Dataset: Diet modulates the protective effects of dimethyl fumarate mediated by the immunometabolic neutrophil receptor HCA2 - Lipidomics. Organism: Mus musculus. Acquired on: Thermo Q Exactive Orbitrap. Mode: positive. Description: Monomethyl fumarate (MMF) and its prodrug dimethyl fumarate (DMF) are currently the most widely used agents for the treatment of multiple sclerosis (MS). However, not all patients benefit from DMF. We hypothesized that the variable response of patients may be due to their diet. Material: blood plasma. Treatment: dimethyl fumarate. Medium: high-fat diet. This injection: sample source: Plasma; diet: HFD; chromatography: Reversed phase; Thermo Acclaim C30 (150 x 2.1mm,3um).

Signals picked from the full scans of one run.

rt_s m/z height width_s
320 1035.9201 3.5e5 28
320 1047.1778 3.3e5 26
320 860.6673 2.6e5 8
320 880.5674 2.3e5 17
320 827.5253 1.8e5 56
323 980.1314 4.5e5 38
323 899.3393 2.6e5 50
324 538.4235 2.8e6 13
324 560.4055 3.6e5 13
324 816.6418 2.8e5 9
324 424.3209 2.3e5 7
326 968.8741 4.7e5 43
326 1036.6740 2.7e5 50
326 963.6286 2.2e5 39
326 843.8031 2.0e5 32
326 876.5695 1.9e5 82
326 854.8089 1.8e5 37
327 1003.1519 6.2e5 36
327 947.1121 4.5e5 45
327 1014.4097 4.2e5 32
327 772.6157 4.0e5 8
327 575.4672 2.1e5 41
327 832.5456 1.9e5 34
329 700.4921 2.9e5 10
329 1025.6673 2.7e5 36
331 980.6353 5.9e5 39
331 992.6481 4.1e5 42
331 510.4519 3.2e5 12
331 496.3763 1.8e5 7
332 992.1456 8.0e5 30
332 991.8942 7.8e5 36
332 980.8875 7.1e5 38
332 590.4547 6.6e5 12
332 1002.9004 6.0e5 37
332 935.8544 4.9e5 43
332 946.8608 4.7e5 42
332 728.5889 4.6e5 8
332 925.0990 4.4e5 39
332 957.8677 4.1e5 45
332 924.8476 3.7e5 44
332 913.8412 3.6e5 45
332 935.6026 2.8e5 49
332 892.0797 2.6e5 55
332 776.2327 2.4e5 8
332 810.7835 2.3e5 43
332 788.7702 2.2e5 34
332 799.7766 2.2e5 38
332 880.8217 2.0e5 50
332 832.7963 1.9e5 34
332 821.7898 1.8e5 43
332 854.5579 1.8e5 37
334 969.8810 7.2e5 39
334 958.8743 6.8e5 39
334 937.1132 6.1e5 40
334 947.6162 5.8e5 45
334 958.1183 5.1e5 39
334 969.1249 4.8e5 39
334 822.0424 3.8e5 59
334 914.0924 3.5e5 50
334 484.4360 3.4e5 12
334 902.8342 3.1e5 41
334 389.9731 2.7e5 168
334 1031.0067 2.6e5 29
334 926.6099 2.5e5 38
336 959.1262 7.9e5 34
336 684.5625 4.8e5 7
336 816.5757 2.5e5 31
336 1015.9966 2.4e5 30
336 904.5989 2.0e5 23
336 1045.3471 1.8e5 19
339 948.1197 6.4e5 40
339 772.5488 2.5e5 27
341 651.3841 7.7e5 10
341 624.4471 6.7e5 8
341 947.8682 6.3e5 41
341 925.8554 5.7e5 33
341 936.6094 5.6e5 36
341 774.5650 4.8e5 22
341 640.5362 3.9e5 10
341 903.0859 3.4e5 49
341 1016.3319 3.2e5 30
341 893.0892 3.0e5 39
341 903.3371 2.8e5 46
341 1001.3223 2.5e5 30
341 629.4025 2.4e5 8
341 796.5509 2.3e5 12
341 1228.7954 2.0e5 30
341 1243.4719 1.9e5 30
341 1197.7679 1.8e5 39
343 647.5124 1.6e6 11
343 441.2973 7.8e5 30
343 926.1073 6.2e5 36
343 669.4942 5.4e5 11
343 915.1007 5.4e5 35
343 866.5710 5.4e5 48
343 972.3055 4.6e5 28
343 937.3644 4.4e5 36
343 914.8487 4.3e5 42
343 811.0357 4.1e5 59
343 892.3306 3.1e5 47
343 888.3330 3.0e5 52
343 878.0820 2.8e5 23
343 1213.7873 2.5e5 36
343 915.6031 2.2e5 35
343 1030.6724 2.2e5 29
343 910.8482 2.2e5 47
343 859.3117 2.0e5 43
343 911.1015 1.9e5 20
343 932.6098 1.8e5 42
346 755.5607 1.4e6 11
346 782.4971 1.4e6 11
346 760.5162 1.1e6 11
346 480.2777 5.9e5 11
346 888.5849 4.0e5 50
346 738.5339 4.0e5 8
346 855.0620 3.6e5 50
346 877.8304 3.2e5 48
346 866.0686 2.8e5 53
346 871.0748 2.8e5 33
346 881.0730 2.6e5 42
346 921.3511 2.4e5 30
346 881.3247 2.3e5 47
346 889.0888 2.0e5 47
348 651.4007 9.8e5 8
348 844.0556 4.9e5 51
348 926.3586 4.6e5 30
348 986.6460 3.8e5 30
348 1133.6894 3.3e5 8
348 870.3175 3.3e5 21
348 921.6001 3.1e5 26
348 867.0752 2.6e5 31
348 837.5501 2.5e5 16
348 870.0668 2.2e5 50
348 1126.0692 2.2e5 34
348 1228.1254 2.0e5 45
350 360.3233 8.7e6 10
350 697.6584 3.3e6 10
350 321.3149 2.5e6 10
350 1128.7354 7.2e5 8
350 855.5649 7.1e5 41
350 1001.6536 6.5e5 31
350 855.3133 6.3e5 44
350 303.3044 5.9e5 8
350 866.3197 4.5e5 51
350 823.0481 4.2e5 32
350 892.5834 3.9e5 48
350 834.0549 3.8e5 29
350 910.5969 3.8e5 49
350 957.2955 3.3e5 28
350 1344.7630 3.3e5 8
350 899.8409 3.2e5 26
350 891.8281 3.0e5 49
350 309.2784 2.9e5 61
350 877.0751 2.8e5 53
350 888.8357 2.8e5 48
350 1170.0949 2.6e5 26
350 898.5922 2.6e5 32
350 1125.7346 2.6e5 34
350 1214.1216 2.6e5 28
350 419.3153 2.6e5 15
350 1213.4505 2.4e5 26
350 1080.7008 2.3e5 70
350 1170.4295 2.2e5 21
350 948.8719 2.2e5 40
350 1104.7216 2.2e5 11
350 1228.4610 2.2e5 36
350 1110.0506 2.1e5 31
350 1183.0923 2.1e5 35
350 965.6231 2.0e5 24
350 569.3562 2.0e5 8
350 1110.7229 1.9e5 40
350 837.2989 1.8e5 15
352 606.4493 3.4e6 15
352 673.5285 1.2e6 15
352 628.4313 6.8e5 13
352 877.3262 4.5e5 48
352 942.9545 4.3e5 30
352 649.6608 4.2e5 8
352 695.5105 3.6e5 11
352 1060.6946 3.1e5 48
352 1034.9924 2.8e5 8
352 1105.0547 2.1e5 19
352 1124.7261 2.1e5 41
352 1066.0261 2.0e5 53
352 826.7962 1.8e5 23
354 800.2808 7.7e5 41
354 844.5583 7.4e5 43
354 844.3071 7.2e5 46
354 811.7898 4.6e5 45
354 881.8292 3.9e5 35
354 833.0490 3.8e5 56
354 845.0620 3.3e5 29
354 971.9709 3.2e5 31
354 1076.0401 2.9e5 34
354 881.5775 2.9e5 47
354 1169.7609 2.8e5 36
354 1185.1042 2.8e5 23
354 927.9447 2.7e5 27
354 1052.0213 2.6e5 38
354 1090.3808 2.4e5 31
354 1066.6961 2.2e5 45
354 913.2693 2.0e5 35
354 1110.3874 2.0e5 39
354 904.5941 1.7e5 27
356 580.4337 9.9e6 11
356 822.2939 6.1e5 48
356 822.5423 5.1e5 45
356 801.0351 3.1e5 28
356 1023.0068 2.4e5 35
356 1037.6817 2.3e5 37
356 991.6748 2.1e5 8
356 848.5555 2.0e5 61
356 826.5445 1.9e5 39
359 602.4155 1.5e6 11
359 833.3004 6.1e5 47
359 1046.6882 5.9e5 35
359 789.2741 5.7e5 50
359 789.0229 3.6e5 56
359 800.0295 3.6e5 57
359 778.0166 3.5e5 57
359 1075.3703 2.4e5 49
359 790.5343 2.3e5 21
359 1076.3740 2.0e5 35
359 744.9969 1.8e5 61
360 811.2874 7.1e5 48
360 811.5384 6.6e5 45
360 778.2677 5.5e5 43
360 1047.0233 4.0e5 28
360 1008.6672 1.9e5 37
362 800.5316 6.6e5 47
362 822.7962 4.3e5 50
362 1046.0193 3.9e5 51
362 1370.7810 1.9e5 11
362 1076.7107 1.9e5 23
363 1032.3484 4.8e5 33
363 632.4655 4.1e5 13
363 1007.9963 2.1e5 47
363 1062.7074 1.9e5 22
366 665.4967 3.3e5 25
366 790.2817 3.0e5 34
366 756.0035 2.4e5 59
366 575.4682 2.0e5 9
366 1037.3462 2.0e5 44
368 780.5548 6.1e5 12
368 1031.3440 4.8e5 53
368 767.2611 4.0e5 48
368 1047.3602 3.4e5 29
368 475.2975 2.5e5 8
368 993.3215 2.2e5 42
368 1062.3727 2.2e5 26
368 779.5269 1.8e5 21
370 987.6534 1.2e6 42
370 988.3225 7.7e5 37
370 1001.9938 7.2e5 49
370 1016.6687 6.0e5 56
370 789.5251 4.9e5 43
370 1032.6854 4.3e5 35
370 756.2547 4.0e5 41
370 1019.0166 2.9e5 19
370 767.0099 2.4e5 61
370 978.6458 2.1e5 47
371 702.5077 7.9e5 13
371 767.5124 3.9e5 33
371 778.7701 3.1e5 50
371 745.4994 2.1e5 49
371 963.9727 2.1e5 34
371 468.3836 1.9e5 9
374 987.9879 1.1e6 43
374 973.6474 7.2e5 36
374 1018.3467 4.9e5 22
374 1018.6826 4.4e5 21
374 989.6672 2.7e5 22
374 1004.3420 2.5e5 19
374 1008.3320 2.3e5 39
374 768.2687 2.0e5 22
374 756.7570 2.0e5 38
374 934.6217 1.8e5 60
375 987.3186 7.8e5 50
375 661.5286 6.5e5 11
375 1004.0067 4.8e5 19
375 745.2481 2.4e5 49
375 606.4766 2.4e5 10
375 776.5791 2.1e5 14
375 683.5104 2.0e5 10
377 972.6433 8.3e5 59
379 957.9682 8.1e5 57
379 928.6174 7.0e5 60
379 988.6592 6.4e5 31
379 988.9963 5.6e5 23
379 944.2969 5.5e5 39
379 774.5653 4.8e5 20
379 989.3316 4.5e5 22
379 796.5516 2.7e5 17
379 699.5444 1.9e5 26
381 943.9623 9.3e5 39
381 929.2868 8.2e5 40
381 973.9840 5.8e5 28
381 725.5601 5.1e5 11
381 752.5241 3.3e5 24
381 428.3888 2.1e5 9
384 850.2531 2.5e5 7
384 960.3163 2.4e5 20
385 928.9524 1.0e6 40
385 943.2929 7.7e5 53
385 1138.7579 4.8e5 9
385 1358.7818 4.4e5 9
385 686.1832 4.3e5 9
385 944.9705 4.2e5 24
385 1159.6867 4.2e5 9
385 959.9812 4.0e5 21
385 1143.7124 3.2e5 9
385 945.3064 3.2e5 23
385 1380.7642 2.4e5 7
387 691.5395 8.4e5 12
387 959.6455 5.6e5 24
387 929.6217 5.5e5 40
387 944.6338 5.4e5 32
387 713.5213 2.1e5 10
388 913.9424 5.8e5 44
388 687.5448 2.2e5 20
390 899.6015 7.5e5 44
390 930.2952 3.6e5 26
390 856.5144 3.0e5 10
390 626.2164 2.4e5 10
391 576.4664 1.4e6 10
391 620.4305 8.6e5 10
391 598.4484 5.4e5 10
391 558.4559 2.6e5 10
391 801.5286 2.4e5 13
391 688.4186 2.2e5 10
391 915.9561 2.2e5 22
391 756.4060 2.1e5 10
394 592.4710 9.3e5 13
394 899.2669 4.7e5 48
394 884.5912 4.1e5 46
394 900.6077 2.7e5 33
394 869.9156 2.5e5 54
394 801.5844 2.0e5 37
395 899.9360 6.1e5 37
395 915.2830 3.3e5 29
395 855.2401 1.7e5 48
398 616.4323 3.1e5 12
400 717.5556 2.1e6 11
400 594.4502 1.8e6 14
400 828.5554 1.6e6 14
400 739.5375 5.4e5 11
400 567.4390 2.4e5 15
400 850.5379 2.0e5 14
400 718.1639 1.8e5 16
401 620.4925 3.2e5 10
401 885.5951 2.7e5 44
401 901.2805 1.8e5 22
403 566.4551 1.3e6 14
403 802.5395 9.2e5 14
403 588.4371 1.8e5 14
404 469.3292 5.6e6 10
404 447.3466 1.2e6 10
404 492.4051 5.3e5 8
404 485.3031 5.0e5 10
404 870.5854 3.0e5 37
404 1261.7644 2.9e5 10
404 855.9086 2.2e5 44
404 1283.7470 1.8e5 8
406 915.6696 9.1e5 6
406 878.5709 4.4e5 13
408 728.5235 1.1e6 15
408 832.5135 8.3e5 10
408 647.5045 2.6e5 11
408 821.2287 2.2e5 18
408 693.5283 1.8e5 15
409 854.4960 2.4e5 10
411 824.5797 6.1e5 34
411 802.5953 3.0e5 26
411 1001.6889 1.9e5 18
412 806.8872 4.1e5 17
412 817.6428 3.3e5 15
414 772.5490 2.7e6 15
414 623.5031 4.4e5 24
414 900.5600 2.6e5 12
414 807.2217 2.5e5 18
414 905.5156 2.1e5 12
416 697.5255 5.0e6 13
416 765.5133 5.7e5 12
416 512.4674 4.9e5 15
416 469.3647 3.8e5 13
416 638.4510 1.9e5 16
416 901.4890 1.8e5 10
418 794.5308 6.6e5 17
418 979.6732 2.9e5 20
418 1540.8323 1.8e5 10
419 800.5196 1.7e6 15
419 822.5639 4.5e5 23
419 810.5280 3.8e5 11
419 791.8765 3.7e5 18
419 1474.8406 3.5e5 13
419 868.5081 3.5e5 21
419 1496.8207 2.3e5 18
419 1491.8667 2.1e5 13
421 777.8698 5.1e5 11
421 783.5935 4.0e5 6
